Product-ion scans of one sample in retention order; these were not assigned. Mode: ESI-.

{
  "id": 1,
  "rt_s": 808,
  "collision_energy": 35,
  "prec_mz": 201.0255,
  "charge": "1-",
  "mzs": [59.014],
  "intensities": [100.0]
}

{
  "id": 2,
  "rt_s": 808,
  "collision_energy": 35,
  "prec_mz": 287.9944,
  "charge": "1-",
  "mzs": [59.014,203.973],
  "intensities": [100.0,4.4]
}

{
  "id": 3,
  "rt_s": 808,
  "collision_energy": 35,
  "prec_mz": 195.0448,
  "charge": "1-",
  "mzs": [50.948,60.053,61.057,61.060,62.063,78.959,88.015,88.045,88.048,89.018,89.021,89.051,90.024,90.027,90.058,91.031,113.018,114.024,115.031,157.989,162.931,179.910],
  "intensities": [11.8,25.3,20.3,12.6,11.9,17.0,29.5,24.4,32.1,35.8,100.0,41.5,75.7,22.4,23.3,13.5,38.0,83.3,66.2,13.1,12.7,10.8]
}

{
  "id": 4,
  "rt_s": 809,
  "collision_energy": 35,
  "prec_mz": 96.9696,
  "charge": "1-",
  "mzs": [78.959,96.969],
  "intensities": [100.0,6.2]
}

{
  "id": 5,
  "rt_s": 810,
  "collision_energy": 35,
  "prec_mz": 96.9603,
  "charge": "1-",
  "mzs": [78.959,96.960],
  "intensities": [100.0,4.3]
}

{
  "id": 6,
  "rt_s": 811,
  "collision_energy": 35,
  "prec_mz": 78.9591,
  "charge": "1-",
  "mzs": [50.728,60.017,61.018,62.964,78.959],
  "intensities": [1.2,1.1,0.9,4.4,100.0]
}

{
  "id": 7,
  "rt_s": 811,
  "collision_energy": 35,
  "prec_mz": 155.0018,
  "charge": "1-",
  "mzs": [59.014],
  "intensities": [100.0]
}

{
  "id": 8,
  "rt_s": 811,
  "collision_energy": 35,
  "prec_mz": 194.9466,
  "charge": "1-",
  "mzs": [42.009,45.031,59.047,60.053,61.059,68.025,78.959,87.042,88.015,88.048,89.021,89.054,90.027,96.969,112.015,113.021,114.027],
  "intensities": [5.6,4.6,5.9,18.0,16.5,4.6,49.5,17.1,46.4,50.0,100.0,22.5,17.3,48.0,30.0,74.9,58.9]
}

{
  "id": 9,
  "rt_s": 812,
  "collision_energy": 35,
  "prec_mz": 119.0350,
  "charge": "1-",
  "mzs": [59.014],
  "intensities": [100.0]
}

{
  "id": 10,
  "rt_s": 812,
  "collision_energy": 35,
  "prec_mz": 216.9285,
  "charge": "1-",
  "mzs": [59.014,78.959,96.969,174.992],
  "intensities": [100.0,17.9,19.2,6.6]
}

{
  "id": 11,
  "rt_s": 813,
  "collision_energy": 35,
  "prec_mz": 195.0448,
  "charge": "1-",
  "mzs": [42.009,44.025,59.047,60.053,61.059,67.019,68.025,78.959,87.042,88.015,88.048,89.021,89.054,90.027,96.969,112.015,113.021,114.027,195.044],
  "intensities": [5.2,5.3,4.8,21.4,16.8,4.5,5.2,55.9,18.8,47.1,54.6,100.0,25.8,17.1,50.7,33.5,84.9,61.6,5.0]
}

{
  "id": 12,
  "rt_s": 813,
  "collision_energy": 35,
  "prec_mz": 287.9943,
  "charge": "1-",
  "mzs": [59.014,143.952],
  "intensities": [100.0,4.3]
}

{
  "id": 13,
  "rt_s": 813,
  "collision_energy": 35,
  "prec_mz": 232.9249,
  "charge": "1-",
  "mzs": [59.014,154.947],
  "intensities": [100.0,5.9]
}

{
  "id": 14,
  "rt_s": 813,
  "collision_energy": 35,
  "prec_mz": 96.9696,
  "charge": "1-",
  "mzs": [78.959,96.969],
  "intensities": [100.0,6.7]
}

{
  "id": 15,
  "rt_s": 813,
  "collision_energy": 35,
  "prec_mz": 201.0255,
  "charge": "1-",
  "mzs": [59.014],
  "intensities": [100.0]
}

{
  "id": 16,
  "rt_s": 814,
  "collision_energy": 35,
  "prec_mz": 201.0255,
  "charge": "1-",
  "mzs": [59.014,60.017],
  "intensities": [100.0,11.5]
}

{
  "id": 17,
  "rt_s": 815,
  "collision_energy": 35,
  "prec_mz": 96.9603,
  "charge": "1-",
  "mzs": [78.959],
  "intensities": [100.0]
}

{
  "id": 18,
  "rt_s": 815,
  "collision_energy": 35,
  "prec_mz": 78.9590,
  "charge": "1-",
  "mzs": [43.035,50.728,59.013,60.017,61.018,61.888,62.964,62.965,77.202,78.959],
  "intensities": [0.8,1.9,1.0,0.9,2.0,0.9,4.6,1.0,1.0,100.0]
}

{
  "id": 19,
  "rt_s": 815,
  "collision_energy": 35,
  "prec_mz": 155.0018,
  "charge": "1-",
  "mzs": [59.014],
  "intensities": [100.0]
}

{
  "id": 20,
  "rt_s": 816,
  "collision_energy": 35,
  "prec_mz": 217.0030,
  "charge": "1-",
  "mzs": [59.014,78.959,96.969,174.992],
  "intensities": [100.0,16.3,18.1,6.4]
}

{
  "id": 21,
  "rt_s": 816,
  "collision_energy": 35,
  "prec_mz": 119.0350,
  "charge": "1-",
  "mzs": [59.014],
  "intensities": [100.0]
}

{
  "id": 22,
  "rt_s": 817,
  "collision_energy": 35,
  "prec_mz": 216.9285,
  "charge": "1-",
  "mzs": [59.014,78.959,96.969,174.992],
  "intensities": [100.0,15.5,16.9,7.6]
}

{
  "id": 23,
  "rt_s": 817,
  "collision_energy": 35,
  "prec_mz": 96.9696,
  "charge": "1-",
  "mzs": [78.959,96.969],
  "intensities": [100.0,6.6]
}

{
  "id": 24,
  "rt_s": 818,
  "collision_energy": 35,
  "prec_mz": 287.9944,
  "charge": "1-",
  "mzs": [59.014],
  "intensities": [100.0]
}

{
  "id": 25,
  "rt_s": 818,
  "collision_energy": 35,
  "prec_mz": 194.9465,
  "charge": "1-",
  "mzs": [44.025,45.031,59.047,60.053,61.059,78.959,87.008,87.042,88.015,88.048,89.021,89.054,90.027,96.969,112.015,113.021,114.027],
  "intensities": [5.0,4.3,6.3,19.6,15.9,60.8,4.0,18.3,42.7,55.0,100.0,24.0,14.6,61.1,28.7,81.0,53.2]
}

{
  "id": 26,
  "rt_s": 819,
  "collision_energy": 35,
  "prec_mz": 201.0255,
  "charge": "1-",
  "mzs": [59.014],
  "intensities": [100.0]
}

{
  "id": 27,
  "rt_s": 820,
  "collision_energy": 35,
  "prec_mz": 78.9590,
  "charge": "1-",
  "mzs": [48.034,50.728,54.082,58.198,59.014,60.017,61.018,62.964,78.959],
  "intensities": [0.8,1.5,1.0,1.0,1.6,1.5,1.3,4.5,100.0]
}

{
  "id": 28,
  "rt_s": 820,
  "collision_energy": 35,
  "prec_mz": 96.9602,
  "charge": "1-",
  "mzs": [78.959],
  "intensities": [100.0]
}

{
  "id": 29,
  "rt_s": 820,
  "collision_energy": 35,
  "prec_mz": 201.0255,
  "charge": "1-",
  "mzs": [59.014,60.017],
  "intensities": [100.0,11.5]
}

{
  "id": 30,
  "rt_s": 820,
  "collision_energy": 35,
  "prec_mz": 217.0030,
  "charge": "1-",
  "mzs": [59.014,78.959,96.969,174.992],
  "intensities": [100.0,14.4,15.8,6.5]
}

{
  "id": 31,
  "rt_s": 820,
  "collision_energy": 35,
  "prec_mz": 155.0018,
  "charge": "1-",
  "mzs": [59.014],
  "intensities": [100.0]
}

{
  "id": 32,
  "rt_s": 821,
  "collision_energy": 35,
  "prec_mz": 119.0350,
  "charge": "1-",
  "mzs": [59.014],
  "intensities": [100.0]
}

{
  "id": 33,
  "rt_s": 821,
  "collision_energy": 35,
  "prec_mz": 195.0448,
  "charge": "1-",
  "mzs": [42.009,44.025,45.031,59.014,59.047,60.053,61.059,68.025,68.995,78.959,87.009,87.042,88.015,88.048,89.021,89.054,90.027,96.969,112.015,113.021,114.027,195.044],
  "intensities": [6.0,4.4,5.0,4.5,4.5,22.1,15.2,7.2,4.3,72.7,4.0,18.0,47.5,51.5,100.0,26.4,15.6,62.7,31.1,80.6,56.9,4.3]
}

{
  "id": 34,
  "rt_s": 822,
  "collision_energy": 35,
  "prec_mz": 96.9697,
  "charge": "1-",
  "mzs": [78.959,96.969],
  "intensities": [100.0,6.3]
}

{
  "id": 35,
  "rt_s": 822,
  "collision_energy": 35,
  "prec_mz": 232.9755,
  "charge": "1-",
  "mzs": [59.014,78.959,87.983],
  "intensities": [100.0,7.8,4.0]
}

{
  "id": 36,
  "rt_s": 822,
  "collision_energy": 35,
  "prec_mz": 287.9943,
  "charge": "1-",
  "mzs": [59.014],
  "intensities": [100.0]
}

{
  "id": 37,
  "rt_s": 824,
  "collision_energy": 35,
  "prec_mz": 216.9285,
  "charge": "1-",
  "mzs": [59.014,78.959,96.969,174.992],
  "intensities": [100.0,11.7,12.2,6.7]
}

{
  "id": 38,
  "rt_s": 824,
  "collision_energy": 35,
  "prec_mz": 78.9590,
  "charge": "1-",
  "mzs": [50.728,59.014,60.017,61.018,62.964,78.959],
  "intensities": [1.3,1.3,1.2,1.4,3.3,100.0]
}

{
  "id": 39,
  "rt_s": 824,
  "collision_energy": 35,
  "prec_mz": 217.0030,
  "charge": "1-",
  "mzs": [59.014,78.959,96.969,174.992],
  "intensities": [100.0,11.9,13.3,7.3]
}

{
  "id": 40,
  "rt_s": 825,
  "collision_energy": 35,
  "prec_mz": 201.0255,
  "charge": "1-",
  "mzs": [59.014],
  "intensities": [100.0]
}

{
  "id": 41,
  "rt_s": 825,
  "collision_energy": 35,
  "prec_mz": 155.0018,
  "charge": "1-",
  "mzs": [59.014],
  "intensities": [100.0]
}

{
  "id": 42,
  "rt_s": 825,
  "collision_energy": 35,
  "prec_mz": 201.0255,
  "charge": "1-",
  "mzs": [59.014,60.017],
  "intensities": [100.0,10.5]
}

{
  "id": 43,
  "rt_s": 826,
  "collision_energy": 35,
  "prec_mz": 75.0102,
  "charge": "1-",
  "mzs": [44.462,50.728,52.874,75.008],
  "intensities": [4.7,8.1,5.6,100.0]
}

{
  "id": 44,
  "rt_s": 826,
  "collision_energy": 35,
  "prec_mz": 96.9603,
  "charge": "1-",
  "mzs": [78.959],
  "intensities": [100.0]
}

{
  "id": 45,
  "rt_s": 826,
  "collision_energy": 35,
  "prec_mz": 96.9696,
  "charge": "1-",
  "mzs": [78.959,96.969],
  "intensities": [100.0,6.1]
}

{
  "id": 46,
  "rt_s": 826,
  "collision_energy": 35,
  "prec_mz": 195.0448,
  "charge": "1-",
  "mzs": [42.009,44.025,59.047,60.053,61.059,67.019,68.025,68.995,69.031,78.959,87.042,88.015,88.048,89.021,89.054,90.027,96.969,112.015,113.021,114.027,195.044],
  "intensities": [5.4,4.4,4.6,17.3,13.6,4.3,4.4,4.2,5.0,70.2,17.5,50.5,51.2,100.0,23.0,16.5,69.5,34.5,82.8,59.2,4.3]
}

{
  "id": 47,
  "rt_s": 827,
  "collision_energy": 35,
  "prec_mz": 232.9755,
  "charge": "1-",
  "mzs": [59.014,154.947],
  "intensities": [100.0,4.2]
}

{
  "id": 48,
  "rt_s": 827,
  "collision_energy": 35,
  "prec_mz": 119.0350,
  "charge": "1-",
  "mzs": [59.014],
  "intensities": [100.0]
}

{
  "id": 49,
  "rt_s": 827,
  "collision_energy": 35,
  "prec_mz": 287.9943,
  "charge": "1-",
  "mzs": [59.014],
  "intensities": [100.0]
}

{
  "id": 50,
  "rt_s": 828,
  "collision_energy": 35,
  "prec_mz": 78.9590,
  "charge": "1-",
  "mzs": [44.142,47.473,50.728,53.263,61.018,62.964,73.800,75.033,78.959],
  "intensities": [1.2,1.0,1.6,1.1,2.0,4.0,1.0,1.0,100.0]
}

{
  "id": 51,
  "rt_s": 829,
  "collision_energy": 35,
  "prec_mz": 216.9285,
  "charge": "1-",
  "mzs": [59.014,78.959,96.969,174.992],
  "intensities": [100.0,13.9,15.2,7.0]
}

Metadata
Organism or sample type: Homo sapiens
Instrument: Thermo Orbitrap Fusion Lumos Tribrid
Preparation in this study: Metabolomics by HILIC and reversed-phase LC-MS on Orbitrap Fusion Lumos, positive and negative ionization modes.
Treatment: rapamycin (mTOR inhibitor)
Method: HILIC negative mode
Material: CAR-T cells
Health: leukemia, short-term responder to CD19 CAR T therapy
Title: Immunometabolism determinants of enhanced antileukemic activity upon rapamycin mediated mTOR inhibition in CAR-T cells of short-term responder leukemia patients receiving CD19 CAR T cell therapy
